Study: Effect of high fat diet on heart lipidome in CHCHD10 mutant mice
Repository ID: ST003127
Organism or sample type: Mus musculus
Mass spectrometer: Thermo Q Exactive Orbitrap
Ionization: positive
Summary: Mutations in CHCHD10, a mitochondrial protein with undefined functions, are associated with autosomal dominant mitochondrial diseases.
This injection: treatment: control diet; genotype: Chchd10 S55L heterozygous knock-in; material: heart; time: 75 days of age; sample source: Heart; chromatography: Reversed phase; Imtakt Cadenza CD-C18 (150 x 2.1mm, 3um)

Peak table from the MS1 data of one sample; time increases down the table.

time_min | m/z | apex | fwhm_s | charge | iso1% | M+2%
2.00 | 426.1160 | 2.8e5 | 5 | - | - | -
2.00 | 686.0165 | 2.7e5 | 5 | - | - | -
2.00 | 416.0024 | 2.6e5 | 7 | - | - | -
2.00 | 537.1678 | 2.5e5 | 6 | - | - | -
2.00 | 470.0139 | 2.4e5 | 5 | - | - | -
2.02 | 269.0874 | 2.5e6 | 8 | 1 | 17 | -
2.02 | 400.1568 | 1.7e6 | 9 | 1 | 15 | -
2.02 | 276.1800 | 1.5e6 | 9 | 1 | 18 | -
2.02 | 250.1585 | 3.0e5 | 7 | - | - | -
2.02 | 608.3839 | 2.9e5 | 8 | - | - | -
2.04 | 268.1034 | 1.3e6 | 9 | 1 | 14 | -
2.04 | 575.1238 | 9.9e5 | 9 | 1 | 22 | -
2.04 | 497.2348 | 5.3e5 | 8 | - | - | -
2.04 | 564.3579 | 4.2e5 | 7 | - | - | -
2.04 | 541.2608 | 3.9e5 | 8 | - | - | -
2.04 | 585.2873 | 3.2e5 | 7 | - | - | -
2.04 | 310.1754 | 2.8e5 | 13 | - | - | -
2.06 | 365.1565 | 8.0e5 | 7 | 1 | 12 | -
2.06 | 409.1825 | 8.0e5 | 7 | 1 | 21 | -
2.06 | 388.2533 | 7.6e5 | 8 | 1 | 17 | -
2.06 | 432.2804 | 7.1e5 | 7 | 1 | 29 | -
2.06 | 302.1956 | 7.1e5 | 8 | 1 | 22 | -
2.06 | 476.3058 | 6.7e5 | 7 | 1 | 23 | -
2.06 | 453.2088 | 6.6e5 | 7 | - | - | -
2.08 | 344.2272 | 5.6e5 | 8 | 1 | 18 | -
2.08 | 520.3318 | 4.8e5 | 9 | 1 | 25 | -
2.08 | 321.1303 | 4.8e5 | 6 | - | - | -
2.08 | 277.1042 | 4.1e5 | 7 | 1 | 10 | -
2.08 | 443.0818 | 3.7e5 | 7 | 1 | 14 | -
2.10 | 260.1852 | 3.4e5 | 8 | - | - | -
2.10 | 300.2010 | 3.2e5 | 7 | - | - | -
2.12 | 304.2113 | 2.3e6 | 8 | 1 | 19 | -
2.12 | 298.0963 | 6.5e5 | 8 | 1 | 14 | -
2.14 | 361.1386 | 5.0e5 | 11 | 1 | 34 | -
2.18 | 317.0927 | 7.1e5 | 7 | 1 | 12 | 9
2.20 | 286.2007 | 3.2e5 | 10 | 1 | 17 | -
2.22 | 330.2269 | 4.8e5 | 8 | 1 | 17 | -
2.24 | 310.2007 | 1.1e6 | 8 | 1 | 18 | -
2.26 | 331.2044 | 1.0e6 | 7 | 1 | 19 | 8
2.26 | 369.1602 | 2.9e5 | 7 | 1 | 23 | 23
2.28 | 288.2164 | 2.7e5 | 7 | 1 | 13 | -
2.30 | 615.4029 | 3.3e5 | 7 | 1 | 29 | -
2.34 | 332.2426 | 1.7e6 | 10 | 1 | 18 | 3
2.52 | 399.1439 | 7.0e5 | 56 | 1 | 12 | -
2.54 | 358.2583 | 1.1e6 | 11 | 1 | 21 | 3
2.58 | 282.1461 | 1.8e6 | 9 | 1 | 15 | 7
2.58 | 266.1722 | 4.6e5 | 9 | 1 | 18 | -
2.60 | 446.2685 | 4.3e5 | 15 | 1 | 36 | 8
2.62 | 287.2146 | 1.3e6 | 10 | 1 | 18 | 4
2.68 | 316.2478 | 3.5e5 | 10 | 1 | 20 | -
2.74 | 444.2527 | 5.6e5 | 11 | 1 | 32 | -
2.78 | 360.2738 | 2.4e6 | 11 | 1 | 24 | 3
2.78 | 384.2738 | 1.5e6 | 10 | 1 | 23 | 4
2.93 | 266.1513 | 2.4e6 | 11 | 1 | 14 | 8
2.93 | 250.1774 | 3.5e5 | 12 | 1 | 20 | -
2.95 | 273.2532 | 4.3e5 | 12 | 1 | 17 | -
2.95 | 271.2263 | 3.0e5 | 12 | 1 | 25 | -
2.95 | 368.2792 | 2.4e5 | 10 | 1 | 30 | -
2.97 | 326.2088 | 2.7e5 | 12 | 1 | 16 | 7
3.07 | 453.3681 | 1.3e6 | 11 | 1 | 28 | 4
3.07 | 509.3349 | 6.6e5 | 10 | 1 | 32 | 6
3.07 | 493.3607 | 2.6e5 | 11 | 1 | 32 | -
3.19 | 386.2892 | 4.0e6 | 11 | 1 | 21 | -
3.21 | 583.2541 | 1.0e6 | 10 | 1 | 53 | 9
3.25 | 425.2286 | 3.3e5 | 13 | - | - | -
3.27 | 435.3321 | 3.8e5 | 10 | - | - | -
3.29 | 449.3474 | 3.5e6 | 10 | 1 | 29 | 4
3.29 | 768.5361 | 9.9e5 | 6 | 1 | 56 | -
3.29 | 394.2683 | 8.4e5 | 7 | - | - | -
3.29 | 414.2140 | 7.0e5 | 7 | - | - | -
3.29 | 368.2786 | 4.7e5 | 10 | - | - | -
3.31 | 327.0073 | 8.7e5 | 10 | - | - | -
3.31 | 329.0042 | 8.3e5 | 8 | - | - | -
3.31 | 331.0011 | 3.2e5 | 6 | - | - | -
3.33 | 491.3945 | 2.6e5 | 12 | - | - | -
3.35 | 388.3414 | 5.5e5 | 156 | - | - | -
3.35 | 505.4103 | 2.8e5 | 11 | - | - | -
3.39 | 412.3047 | 2.2e6 | 10 | 1 | 23 | -
3.45 | 344.2788 | 1.2e6 | 10 | 1 | 21 | -
3.49 | 444.2526 | 2.8e5 | 10 | 1 | 32 | -
3.53 | 583.2541 | 2.3e6 | 12 | 1 | 39 | 8
3.55 | 343.2949 | 5.7e5 | 9 | 1 | 17 | -
3.55 | 446.2684 | 2.4e5 | 10 | 1 | 34 | -
3.60 | 437.3730 | 6.0e5 | 13 | 1 | 26 | 5
3.64 | 388.3050 | 2.2e6 | 13 | 1 | 25 | 3
3.68 | 288.2527 | 1.7e6 | 10 | 1 | 19 | 2
3.72 | 428.2578 | 6.2e5 | 10 | 1 | 32 | 7
3.74 | 256.2266 | 5.1e5 | 13 | 1 | 16 | -
3.76 | 387.1924 | 3.0e6 | 9 | 1 | 21 | 3
3.76 | 432.2502 | 1.3e6 | 9 | 1 | 22 | 4
3.76 | 425.1481 | 1.1e6 | 9 | 1 | 21 | 6
3.76 | 409.1742 | 4.0e5 | 9 | 1 | 22 | 6
3.76 | 488.3128 | 3.0e5 | 9 | 1 | 31 | -
3.90 | 370.2944 | 2.1e6 | 7 | 1 | 30 | -
3.90 | 429.2659 | 1.1e6 | 5 | - | - | -
3.92 | 517.3779 | 1.2e6 | 13 | - | - | -
3.96 | 531.3933 | 2.8e6 | 11 | - | - | -
3.98 | 493.2814 | 2.8e6 | 8 | - | - | -
3.98 | 471.2996 | 2.1e6 | 7 | 1 | 24 | -
3.98 | 415.2483 | 1.8e6 | 10 | - | - | -
3.98 | 372.2296 | 8.8e5 | 11 | - | - | -
4.00 | 468.2291 | 3.4e6 | 8 | - | - | -
4.00 | 474.3112 | 9.1e5 | 12 | - | - | -
4.02 | 862.5486 | 1.9e6 | 7 | - | - | -
4.02 | 452.2545 | 1.8e6 | 8 | - | - | -
4.02 | 428.2575 | 5.6e5 | 13 | - | - | -
4.04 | 429.2659 | 2.1e6 | 13 | - | - | -
4.10 | 414.3204 | 2.9e6 | 14 | 1 | 31 | -
4.10 | 423.3576 | 2.9e5 | 5 | - | - | -
4.10 | 393.2966 | 2.7e5 | 75 | - | - | -
4.14 | 392.2536 | 1.5e6 | 7 | - | - | -
4.14 | 493.3741 | 1.1e6 | 7 | 1 | 43 | -
4.14 | 479.3585 | 3.4e5 | 6 | - | - | -
4.14 | 349.0536 | 3.1e5 | 45 | - | - | -
4.14 | 478.3825 | 3.1e5 | 7 | - | - | -
4.16 | 396.3099 | 1.2e6 | 8 | 1 | 21 | -
4.16 | 372.3183 | 7.1e5 | 35 | - | - | -
4.16 | 371.0355 | 2.7e5 | 67 | - | - | -
4.18 | 416.2574 | 2.6e5 | 12 | - | - | -
4.26 | 583.2540 | 1.0e6 | 8 | 1 | 42 | -
4.28 | 350.3045 | 3.8e5 | 11 | - | - | -
4.30 | 478.3207 | 1.9e6 | 10 | 1 | 35 | 6
4.30 | 570.2816 | 1.4e6 | 10 | 1 | 37 | 7
4.30 | 370.2946 | 3.8e5 | 19 | - | - | -
4.30 | 348.0695 | 2.6e5 | 32 | - | - | -
4.34 | 428.2579 | 6.3e5 | 10 | - | - | -
4.38 | 351.2521 | 2.6e5 | 10 | - | - | -
4.40 | 542.3231 | 8.8e5 | 10 | 1 | 28 | 7
4.42 | 440.3359 | 2.9e6 | 15 | 1 | 25 | 3
4.42 | 638.3286 | 4.8e5 | 10 | 1 | 36 | 10
4.44 | 361.2728 | 3.0e6 | 8 | 1 | 26 | 3
4.44 | 621.3021 | 2.5e6 | 8 | 1 | 29 | 7
4.44 | 643.2842 | 1.3e6 | 8 | 1 | 32 | 7
4.44 | 603.2917 | 9.1e5 | 8 | 1 | 27 | 7
4.44 | 464.3360 | 4.5e5 | 8 | 1 | 27 | -
4.44 | 659.2523 | 3.0e5 | 10 | 1 | 30 | -
4.46 | 280.2628 | 1.1e6 | 8 | 1 | 22 | 2
4.46 | 298.2734 | 8.4e5 | 8 | 1 | 18 | -
4.46 | 665.2659 | 3.3e5 | 10 | 1 | 36 | -
4.48 | 437.3726 | 3.3e6 | 8 | 1 | 26 | 5
4.48 | 459.3546 | 7.1e5 | 8 | 1 | 31 | -
4.48 | 538.4933 | 2.8e5 | 8 | 1 | 29 | -
4.48 | 475.3287 | 2.7e5 | 8 | 1 | 33 | -
4.48 | 546.2818 | 2.5e5 | 8 | 1 | 29 | -
4.57 | 337.2728 | 5.6e5 | 10 | 1 | 20 | -
4.57 | 597.3024 | 3.0e5 | 10 | 1 | 35 | -
4.69 | 468.3077 | 3.3e5 | 9 | 1 | 25 | -
4.71 | 372.3097 | 3.7e6 | 9 | 1 | 23 | 3
4.75 | 310.2347 | 1.3e6 | 7 | 1 | 16 | -
4.75 | 518.3233 | 1.2e6 | 24 | 1 | 31 | -
4.77 | 288.2527 | 3.6e6 | 9 | 1 | 18 | 2
4.77 | 396.3101 | 2.9e5 | 18 | 1 | 28 | -
4.83 | 466.3522 | 3.3e5 | 11 | 1 | 30 | -
4.89 | 371.3261 | 3.2e5 | 9 | 1 | 20 | -
4.95 | 509.2869 | 3.5e5 | 9 | 1 | 29 | -
4.95 | 531.2691 | 2.8e5 | 9 | 1 | 27 | -
4.97 | 416.3361 | 4.0e6 | 15 | 1 | 25 | 4
4.97 | 337.2730 | 9.3e5 | 9 | 1 | 24 | -
4.99 | 494.3232 | 3.4e6 | 8 | 1 | 23 | 4
4.99 | 468.3076 | 2.1e6 | 8 | 1 | 24 | 4
5.01 | 590.3205 | 1.7e6 | 8 | 1 | 35 | 6
5.01 | 363.2885 | 5.9e5 | 8 | 1 | 23 | -
5.01 | 606.2940 | 5.1e5 | 8 | 1 | 43 | 6
5.01 | 623.3176 | 4.5e5 | 8 | 1 | 32 | 4
5.03 | 422.3255 | 6.0e5 | 10 | 1 | 29 | -
5.05 | 398.3256 | 3.3e6 | 10 | 1 | 25 | 3
5.14 | 572.2973 | 3.8e5 | 10 | 1 | 39 | -
5.16 | 756.5451 | 3.1e5 | 10 | 1 | 39 | -
5.18 | 332.3303 | 7.6e5 | 8 | 1 | 26 | -
5.18 | 655.3145 | 3.5e5 | 8 | 1 | 40 | -
5.22 | 712.5188 | 5.3e5 | 10 | 1 | 42 | -
5.22 | 591.3232 | 4.1e5 | 7 | - | - | -
5.24 | 566.3204 | 4.2e6 | 8 | 1 | 31 | -
5.24 | 582.2942 | 1.9e6 | 6 | 1 | 29 | 11
5.24 | 385.2727 | 7.1e5 | 8 | 1 | 26 | -
5.24 | 570.2557 | 5.4e5 | 8 | 1 | 31 | -
5.24 | 606.2943 | 4.9e5 | 9 | 1 | 35 | -
5.24 | 564.2483 | 3.7e5 | 7 | - | - | -
5.24 | 353.2677 | 3.1e5 | 12 | - | - | -
5.26 | 548.2734 | 2.1e6 | 9 | 1 | 31 | -
5.26 | 596.3332 | 1.6e6 | 8 | 1 | 32 | 9
5.26 | 496.3284 | 3.9e5 | 11 | - | - | -
5.26 | 393.2598 | 2.5e5 | 11 | - | - | -
5.28 | 668.4929 | 7.1e5 | 8 | 1 | 35 | -
5.30 | 670.3245 | 2.6e5 | 6 | - | - | -
5.33 | 516.3053 | 7.2e5 | 12 | 1 | 27 | -
5.33 | 532.2793 | 2.4e5 | 12 | - | - | -
5.35 | 1061.6510 | 1.3e6 | 5 | 1 | 53 | -
5.35 | 502.3277 | 6.8e5 | 8 | - | - | -
5.35 | 624.4662 | 6.3e5 | 8 | 1 | 30 | -
5.35 | 604.2899 | 6.2e5 | 8 | - | - | -
5.35 | 662.2781 | 2.9e5 | 8 | - | - | -
5.35 | 620.2631 | 2.7e5 | 6 | - | - | -
5.37 | 1039.6690 | 2.8e6 | 5 | 1 | 59 | 17
5.37 | 627.2975 | 8.2e5 | 8 | - | - | -
5.37 | 610.3076 | 6.2e5 | 8 | 1 | 33 | -
5.37 | 363.2882 | 6.2e5 | 7 | 1 | 26 | -
5.37 | 580.4394 | 5.8e5 | 8 | 1 | 31 | -
5.37 | 512.3336 | 4.2e5 | 6 | - | - | -
5.37 | 623.3182 | 4.2e5 | 7 | - | - | -
